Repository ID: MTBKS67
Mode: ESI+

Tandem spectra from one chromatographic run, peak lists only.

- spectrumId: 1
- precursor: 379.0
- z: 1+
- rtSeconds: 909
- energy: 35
#Mass,rel. int.
311.0,100.00
310.0,30.00

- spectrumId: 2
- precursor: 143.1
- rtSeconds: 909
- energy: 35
#Mass,rel. int.
125.2,100.00
122.5,9.97
115.2,2.71
102.1,5.62
97.2,3.93

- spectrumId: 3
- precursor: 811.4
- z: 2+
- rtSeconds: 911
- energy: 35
#Mass,rel. int.
1222.5,7.08
1221.7,3.92
1166.5,4.51
1165.5,16.50
1164.5,11.71
1066.4,6.76
1065.4,4.43
995.4,2.44
994.4,2.09
794.4,3.56
793.6,12.07
788.4,24.41
738.0,3.14
737.4,19.97
736.7,100.00
728.0,6.73
723.5,4.78
722.7,15.05
680.9,20.59
680.2,47.73
667.0,3.62
666.2,13.75
308.2,3.10

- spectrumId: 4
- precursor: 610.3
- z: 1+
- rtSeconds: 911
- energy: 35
#Mass,rel. int.
593.1,4.13
592.2,3.88
578.3,32.98
577.5,8.94
561.2,2.01
449.2,100.00
448.2,64.50
437.2,10.21
436.2,8.58
398.3,99.12
397.2,59.42
380.2,2.11
369.3,9.20
368.3,6.85
367.1,2.31
366.3,12.98
365.3,8.33
337.4,2.86
336.2,2.33
237.3,3.69
236.2,7.15
224.3,2.19
196.2,4.85
195.1,17.22
192.1,2.19
174.3,3.44

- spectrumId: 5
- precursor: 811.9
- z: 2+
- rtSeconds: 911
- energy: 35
#Mass,rel. int.
1223.6,8.99
1222.6,6.16
1221.5,4.19
1167.5,3.80
1166.5,22.38
1165.6,14.58
1164.7,6.60
1067.4,8.39
1066.4,5.15
1065.4,3.14
996.5,3.28
995.5,4.78
802.5,4.94
794.9,3.64
794.0,14.23
788.9,31.79
737.5,100.00
736.7,55.18
728.6,5.73
727.8,4.55
723.5,16.25
722.7,9.26
681.5,12.76
680.7,65.82
680.0,13.33
667.0,19.19
666.1,8.09
657.8,5.34

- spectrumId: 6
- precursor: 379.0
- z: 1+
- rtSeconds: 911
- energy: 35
#Mass,rel. int.
310.9,100.00
310.0,32.13

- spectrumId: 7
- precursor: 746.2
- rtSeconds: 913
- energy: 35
#Mass,rel. int.
728.3,6.33
727.7,9.97
719.6,17.92
710.6,4.26
709.8,5.34
702.3,9.34
690.6,3.56
656.9,5.37
632.8,4.29
625.1,8.65
594.3,4.29
580.1,4.76
563.3,3.81
562.5,5.09
545.1,3.56
499.0,7.70
455.4,4.28
451.1,4.40
417.0,10.30
414.6,15.22
406.8,4.05
389.2,10.77
370.9,14.92
310.9,6.48
287.3,4.77
269.1,5.46
261.1,100.00
211.2,3.80

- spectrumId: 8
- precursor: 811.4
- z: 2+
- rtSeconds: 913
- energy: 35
#Mass,rel. int.
1359.4,2.91
1223.5,5.10
1222.6,8.29
1221.7,4.53
1166.5,8.00
1165.5,20.32
1164.7,10.21
1137.5,2.60
1066.6,8.58
1065.4,6.25
995.6,5.40
994.8,2.99
801.8,2.42
794.5,2.81
793.7,11.48
789.5,2.84
788.5,27.32
737.5,36.65
736.8,100.00
728.4,7.53
727.8,2.46
722.9,18.46
680.5,65.82
679.8,12.27
671.6,3.51
667.0,9.63
666.2,12.77
308.2,3.84

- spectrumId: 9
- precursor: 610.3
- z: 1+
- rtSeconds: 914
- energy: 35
#Mass,rel. int.
593.2,4.37
592.3,5.94
578.1,39.23
449.2,100.00
448.2,59.77
437.2,10.84
436.2,6.93
435.2,3.02
414.1,2.20
398.2,95.90
397.3,66.21
369.2,10.36
368.2,8.45
367.3,2.64
366.2,9.35
365.2,9.69
348.3,2.53
337.3,2.52
336.3,2.15
237.2,4.83
236.2,6.54
224.2,2.73
196.3,8.07
195.1,18.18
174.3,2.42

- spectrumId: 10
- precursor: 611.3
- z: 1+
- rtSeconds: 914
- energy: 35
#Mass,rel. int.
594.3,6.83
593.2,3.70
582.2,2.52
579.3,41.60
578.2,7.97
450.2,100.00
449.1,76.22
448.2,24.68
438.2,10.49
437.1,9.74
436.3,10.55
399.3,89.94
398.2,72.12
397.2,43.60
370.3,8.33
369.2,7.62
368.3,4.83
367.3,14.23
366.2,8.63
365.2,6.46
355.3,2.34
338.1,2.77
237.2,5.40
236.2,5.81
197.1,5.71
196.1,9.28
195.1,12.70
174.2,3.84

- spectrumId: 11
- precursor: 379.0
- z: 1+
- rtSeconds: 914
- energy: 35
#Mass,rel. int.
311.0,100.00
310.2,45.75

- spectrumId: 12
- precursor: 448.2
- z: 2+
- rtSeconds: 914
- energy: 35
#Mass,rel. int.
807.0,2.49
806.2,61.47
643.2,57.28
625.2,2.86
586.2,5.87
568.2,2.62
504.9,3.40
499.8,2.02
439.2,17.30
432.1,3.27
403.6,100.00
394.6,3.64
389.7,34.96
380.9,3.44
322.3,2.10
310.2,2.06
301.2,2.03
253.0,5.63
136.2,9.16
